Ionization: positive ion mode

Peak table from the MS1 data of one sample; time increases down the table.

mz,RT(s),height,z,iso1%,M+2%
326.067,185,4.8e3,-,-,-
236.073,185,3.9e3,-,-,-
657.359,186,5.2e3,1,38,-
168.024,186,4.8e3,-,-,-
243.206,187,2.0e4,1,13,-
470.758,187,1.2e4,2,55,-
257.975,187,5.7e3,-,-,-
199.188,188,5.0e3,-,-,-
279.092,188,7.4e3,-,-,-
218.974,188,5.0e3,-,-,-
701.387,188,3.7e3,-,-,-
97.992,189,5.7e4,-,-,-
273.166,189,1.8e4,-,-,-
713.681,189,1.1e4,3,107,-
272.936,189,9.8e3,-,-,-
696.436,189,7.6e3,-,-,-
545.253,189,3.2e3,2,37,-
236.999,189,5.6e3,-,-,-
229.142,189,2.7e4,1,12,3
217.107,190,9.6e3,-,-,-
173.081,190,4.6e3,-,-,-
301.074,190,3.8e3,-,-,-
182.191,190,2.7e4,1,11,-
241.105,190,6.8e3,-,-,-
278.024,190,3.5e3,-,-,-
740.458,191,6.1e3,1,37,-
745.417,191,3.6e3,1,36,-
370.733,191,3.3e3,-,-,-
188.068,192,4.7e3,-,-,-
255.010,192,4.1e3,-,-,-
430.244,193,1.3e4,1,25,-
236.070,193,3.7e3,-,-,-
177.949,193,5.6e3,-,-,-
784.487,194,4.4e3,1,40,-
392.747,194,4.1e3,-,-,-
272.933,195,1.0e4,-,-,-
279.092,195,7.6e3,-,-,-
257.979,195,5.7e3,-,-,-
622.344,196,3.6e3,-,-,-
104.008,196,3.3e3,-,-,-
259.199,196,2.6e4,1,14,-
203.063,196,1.4e4,1,14,-
828.516,196,3.5e3,-,-,-
423.274,196,5.5e3,2,48,-
425.751,196,3.7e3,2,49,-
112.978,197,1.5e4,-,-,-
126.990,197,5.2e3,-,-,-
149.044,197,3.4e3,-,-,-
236.070,197,3.5e3,-,-,-
299.110,198,1.4e4,-,-,-
176.554,198,5.6e3,-,-,-
257.975,198,5.5e3,-,-,-
445.290,199,7.7e3,2,47,-
237.002,199,5.6e3,-,-,-
273.951,199,5.5e3,-,-,-
447.766,199,4.8e3,-,-,-
256.954,199,4.0e3,-,-,-
118.121,199,7.8e3,-,-,-
285.131,199,6.0e3,-,-,-
436.779,199,3.7e3,-,-,-
341.131,199,3.6e3,-,-,-
126.990,199,5.4e3,-,-,-
278.027,199,3.6e3,-,-,-
185.114,200,2.0e4,-,-,-
705.223,200,1.0e4,-,-,-
177.953,200,5.8e3,-,-,-
846.365,200,4.4e3,-,-,-
115.960,200,3.5e3,-,-,-
126.993,201,5.0e3,-,-,-
467.303,201,9.3e3,2,46,-
846.070,201,8.2e3,-,-,-
458.788,201,3.8e3,2,51,-
240.150,201,2.6e4,1,15,-
469.779,201,5.6e3,2,44,-
769.431,201,9.4e3,-,-,-
846.169,201,8.2e3,-,-,-
939.736,201,4.3e3,-,-,-
651.136,201,3.6e3,-,-,-
279.096,202,8.0e3,-,-,-
939.951,202,6.5e3,-,-,-
939.846,202,5.4e3,3,107,-
846.370,202,4.3e3,-,-,-
940.070,202,8.0e3,-,-,-
257.138,202,4.5e3,-,-,-
341.132,203,4.5e3,-,-,-
480.800,203,4.0e3,2,42,-
940.302,203,3.8e3,-,-,-
489.314,203,1.1e4,2,48,-
491.794,203,5.7e3,2,45,-
830.355,204,5.8e3,-,-,-
998.817,204,4.8e3,-,-,-
830.458,204,5.1e3,-,-,-
755.239,204,3.4e3,-,-,-
73.532,204,4.5e3,-,-,-
229.142,204,3.7e3,-,-,-
922.619,204,3.4e3,-,-,-
922.394,204,3.2e3,-,-,-
268.087,205,3.5e3,-,-,-
236.073,205,3.2e3,-,-,-
511.328,205,1.3e4,-,-,-
513.804,205,7.6e3,2,45,-
279.092,205,6.7e3,-,-,-
129.979,205,4.7e3,-,-,-
203.064,206,2.1e4,1,13,-
278.027,206,3.4e3,-,-,-
533.339,207,1.4e4,2,46,-
535.815,207,7.4e3,2,48,-
218.977,207,4.4e3,-,-,-
524.828,207,3.5e3,-,-,-
257.975,207,5.6e3,-,-,-
282.907,207,3.8e3,-,-,-
555.353,208,1.6e4,2,46,-
557.828,208,8.8e3,2,48,-
304.248,209,1.2e4,1,19,-
229.139,209,5.5e3,1,17,-
236.999,209,6.0e3,-,-,-
256.954,210,3.9e3,-,-,-
577.367,210,1.5e4,2,56,-
579.845,210,8.0e3,2,48,-
331.208,210,9.8e3,1,19,-
278.027,210,3.8e3,-,-,-
98.984,211,4.0e3,-,-,-
236.073,211,3.4e3,-,-,-
298.044,211,5.7e4,-,-,-
279.095,211,5.5e4,-,-,-
88.953,211,2.4e4,-,-,-
316.053,211,1.7e4,-,-,-
188.919,211,1.4e4,-,-,-
318.878,211,1.3e4,-,-,-
231.907,211,9.7e3,-,-,-
273.955,211,8.2e3,-,-,-
77.038,211,5.5e3,-,-,-
216.951,211,4.0e3,-,-,-
177.951,211,5.4e3,-,-,-
282.903,211,3.6e3,-,-,-
599.380,212,1.4e4,2,58,-
601.859,212,7.3e3,-,-,-
199.186,212,4.6e3,-,-,-
171.148,213,9.4e3,-,-,-
257.979,213,5.4e3,-,-,-
218.212,213,5.9e4,1,12,-
712.051,213,2.6e4,3,109,-
621.393,213,1.4e4,2,52,-
623.869,213,6.5e3,1,23,-
198.185,214,3.9e4,-,-,-
282.907,214,3.9e3,-,-,-
643.407,214,1.3e4,2,62,-
645.883,214,5.8e3,-,-,-
272.936,215,9.9e3,-,-,-
257.975,215,4.9e3,1,26,-
256.954,215,3.9e3,-,-,-
665.416,216,1.0e4,2,70,-
279.092,216,7.7e3,-,-,-
236.168,216,6.4e3,1,17,-
667.895,216,6.2e3,1,27,-
695.881,216,4.7e3,2,71,-
449.626,216,4.0e3,3,71,-
451.276,216,3.6e3,3,76,-
476.906,216,3.2e3,-,-,-
149.060,217,1.5e4,1,9,-
217.104,217,8.5e3,-,-,-
687.931,217,5.9e3,2,51,-
465.951,217,5.2e3,3,68,-
687.430,217,1.1e4,2,66,-
199.131,217,8.1e3,-,-,-
464.298,217,5.5e3,-,-,-
295.049,217,5.0e3,-,-,-
689.905,217,4.9e3,2,68,-
458.627,217,3.7e3,-,-,-
218.977,218,4.2e3,-,-,-
646.325,218,4.0e3,2,85,-
478.974,218,7.6e3,-,-,-
709.444,219,9.3e3,2,72,-
480.628,219,6.4e3,3,64,-
711.919,219,5.5e3,-,-,-
90.526,219,4.5e3,-,-,-
473.302,219,3.9e3,3,74,-
234.206,219,5.4e3,-,-,-
282.907,219,4.1e3,-,-,-
142.976,219,3.7e4,-,-,-
156.041,219,1.0e4,-,-,-
493.653,219,1.0e4,3,67,-
495.302,219,8.1e3,3,76,-
733.931,219,4.6e3,2,79,-
731.457,220,9.0e3,2,70,-
237.002,220,5.6e3,-,-,-
487.978,220,4.3e3,-,-,-
177.952,220,5.5e3,-,-,-
508.327,221,1.1e4,3,78,-
509.978,221,9.2e3,3,72,-
753.469,221,8.9e3,2,73,-
82.014,221,6.5e3,-,-,-
737.403,221,4.9e3,2,45,-
755.950,221,4.6e3,2,69,-
502.652,221,3.8e3,-,-,-
884.686,221,3.5e3,-,-,-
884.878,221,3.2e3,-,-,-
231.907,221,7.2e3,-,-,-
197.173,222,1.2e4,-,-,-
775.480,222,7.3e3,2,84,-
777.956,222,5.0e3,2,65,-
523.004,222,1.2e4,3,88,-
239.966,222,9.3e3,-,-,-
272.936,222,9.3e3,-,-,-
775.490,222,7.4e3,2,82,-
517.328,222,4.3e3,-,-,-
526.304,222,3.8e3,-,-,-
524.651,222,7.4e3,3,104,-
126.991,223,5.7e3,-,-,-
282.903,223,4.0e3,-,-,-
537.676,223,1.4e4,3,80,-
539.665,223,9.6e3,-,-,-
797.997,223,5.8e3,2,48,-
799.974,223,4.3e3,2,70,-
532.002,223,4.1e3,3,82,-
229.139,223,3.8e3,-,-,-
115.960,224,3.6e3,-,-,-
552.353,224,1.7e4,3,82,-
554.003,224,1.2e4,3,86,-
819.509,224,7.0e3,1,38,-
546.682,224,4.0e3,-,-,-
821.982,224,3.5e3,2,89,-
567.029,225,1.9e4,3,85,-
568.678,225,1.4e4,3,80,-
561.351,225,4.2e3,3,83,-
229.142,225,3.6e3,-,-,-
841.520,225,6.2e3,2,102,-
570.333,225,5.4e3,-,-,-
844.003,225,3.7e3,2,84,-
582.038,226,1.6e4,-,-,-
583.353,226,1.3e4,3,92,-
582.370,226,7.4e3,-,-,-
264.118,226,3.4e3,-,-,-
130.967,226,2.6e4,-,-,-
863.540,226,6.2e3,2,90,-
115.959,226,3.5e3,-,-,-
866.011,226,3.5e3,-,-,-
278.027,226,3.2e3,-,-,-
272.936,226,9.6e3,-,-,-
762.254,226,6.5e3,-,-,-
914.690,226,3.6e3,-,-,-
761.916,227,9.9e3,-,-,-
914.089,227,8.7e3,-,-,-
761.748,227,8.3e3,3,120,-
914.291,227,7.6e3,-,-,-
913.894,227,7.2e3,-,-,-
885.549,227,5.4e3,2,86,-
257.975,227,4.6e3,-,-,-
590.705,227,4.1e3,3,95,-
256.954,227,4.0e3,-,-,-
913.690,227,3.6e3,-,-,-
597.385,227,3.2e3,-,-,-
596.378,227,1.7e4,3,90,-
598.028,227,1.2e4,3,90,-
914.102,227,9.9e3,-,-,-
914.499,227,5.9e3,-,-,-
732.553,227,4.4e3,-,-,-
611.054,228,1.6e4,3,88,-
612.707,228,1.2e4,3,94,-
385.147,228,9.9e3,-,-,-
907.560,228,5.3e3,2,94,-
910.044,228,3.2e3,2,106,-
399.263,228,3.2e3,-,-,-
626.066,229,1.4e4,-,-,-
627.380,229,1.2e4,3,87,-
626.398,229,7.6e3,-,-,-
475.040,229,5.4e3,2,48,-
929.567,229,5.2e3,2,89,-
475.291,229,4.2e3,-,-,-
626.734,229,3.2e3,-,-,-
158.961,229,8.8e3,-,-,-
204.172,229,6.9e3,-,-,-
486.302,229,6.3e3,-,-,-
951.580,229,4.8e3,2,98,-
485.067,229,4.3e3,-,-,-
480.559,229,3.3e3,-,-,-
634.735,229,3.2e3,-,-,-
640.403,230,1.5e4,3,89,-
642.056,230,9.4e3,3,100,-
257.975,230,4.8e3,-,-,-
484.815,230,4.3e3,-,-,-
844.448,230,3.9e3,-,-,-
844.250,230,3.5e3,-,-,-
954.063,230,3.5e3,2,80,-
655.083,230,1.3e4,3,96,-
199.188,230,5.2e3,-,-,-
871.968,230,3.6e3,-,-,-
656.731,230,9.2e3,3,100,-
497.060,230,7.4e3,2,55,-
497.309,230,7.3e3,-,-,-
495.821,230,6.5e3,-,-,-
496.070,230,6.0e3,-,-,-
61.008,230,5.8e3,-,-,-
315.178,230,5.3e3,-,-,-
974.096,230,4.5e3,-,-,-
491.562,230,3.9e3,-,-,-
491.812,230,3.5e3,-,-,-
498.551,230,3.2e3,-,-,-
508.059,231,8.7e3,-,-,-
508.317,231,8.2e3,-,-,-
758.568,231,1.8e4,-,-,-
669.756,231,1.3e4,3,103,-
671.406,231,9.4e3,3,98,-
506.825,231,8.1e3,2,60,-
507.080,231,7.5e3,-,-,-
508.568,231,4.8e3,-,-,-
995.616,231,4.2e3,2,104,-
504.062,231,3.7e3,-,-,-
81.521,231,1.6e4,-,-,-
398.762,231,7.6e3,-,-,-
257.979,231,4.6e3,-,-,-
754.514,231,4.4e3,-,-,-
301.074,231,3.6e3,-,-,-
389.252,231,3.4e3,-,-,-
684.431,232,1.2e4,3,113,-
519.319,232,1.2e4,1,48,-
518.082,232,1.1e4,-,-,-
517.831,232,9.8e3,2,61,-
272.933,232,9.2e3,-,-,-
686.082,232,8.0e3,3,94,-
231.907,232,6.5e3,-,-,-
520.561,232,6.2e3,-,-,-
513.828,232,4.7e3,-,-,-
514.808,232,4.2e3,2,50,-
515.064,232,4.0e3,-,-,-
519.069,232,1.1e4,2,60,-
229.139,232,3.3e3,-,-,-
530.327,233,1.3e4,-,-,-
529.091,233,1.2e4,-,-,-
530.073,233,1.2e4,2,64,-
699.106,233,1.1e4,3,106,-
528.840,233,1.1e4,2,64,-
701.096,233,8.2e3,-,-,-
531.569,233,7.1e3,-,-,-
531.318,233,6.3e3,-,-,-
526.075,233,4.6e3,-,-,-
524.584,233,4.5e3,2,55,-
524.837,233,4.3e3,-,-,-
525.817,233,3.8e3,-,-,-
177.949,233,4.5e3,-,-,-
541.335,233,1.5e4,-,-,-
540.096,233,1.5e4,-,-,-
541.085,233,1.4e4,2,64,-
539.848,233,1.2e4,2,62,-
713.781,233,1.2e4,3,103,-
118.065,233,9.8e3,-,-,-
715.432,233,9.7e3,3,81,-
784.581,233,6.3e3,-,-,-
535.588,233,4.3e3,2,74,-
540.599,233,3.8e3,-,-,-
536.825,233,3.4e3,2,72,-
759.571,234,7.9e3,-,-,-
218.974,234,3.9e3,-,-,-
780.550,234,3.3e3,1,50,-
551.104,234,1.7e4,-,-,-
552.343,234,1.6e4,-,-,-
552.092,234,1.5e4,2,66,-
550.854,234,1.5e4,2,64,-
728.455,234,9.6e3,3,129,-
553.583,234,8.3e3,-,-,-
124.086,234,7.5e3,-,-,-
730.106,234,7.3e3,-,-,-
730.774,234,5.3e3,-,-,-
553.834,234,5.2e3,-,-,-
546.594,234,4.3e3,2,74,-
548.086,234,4.2e3,-,-,-
546.846,234,5.6e3,-,-,-
478.327,234,4.3e3,-,-,-
808.585,234,3.6e3,-,-,-
562.110,235,2.0e4,-,-,-
563.345,235,1.9e4,-,-,-
563.099,235,1.8e4,2,78,-
561.858,235,1.7e4,2,81,-
743.130,235,1.0e4,3,123,-
744.782,235,7.6e3,3,103,-
557.607,235,5.5e3,-,-,-
563.848,235,5.4e3,-,-,-
559.091,235,4.9e3,-,-,-
558.837,235,4.5e3,-,-,-
787.593,235,3.3e3,-,-,-
564.589,235,8.9e3,-,-,-
564.340,235,8.8e3,-,-,-
399.769,235,6.7e3,-,-,-
411.768,235,3.4e3,-,-,-
574.353,235,2.4e4,-,-,-
573.118,235,2.1e4,-,-,-
574.105,235,2.1e4,2,68,-
573.372,235,1.4e4,-,-,-
757.804,235,1.1e4,3,107,-
759.457,235,7.9e3,3,112,-
568.854,235,6.8e3,-,-,-
573.615,235,6.1e3,-,-,-
569.848,235,5.6e3,-,-,-
576.833,235,3.6e3,-,-,-
761.119,235,3.5e3,-,-,-
572.863,236,2.1e4,-,-,-
575.599,236,1.1e4,-,-,-
575.847,236,6.3e3,-,-,-
576.581,236,3.2e3,2,78,-
584.123,236,2.9e4,-,-,-
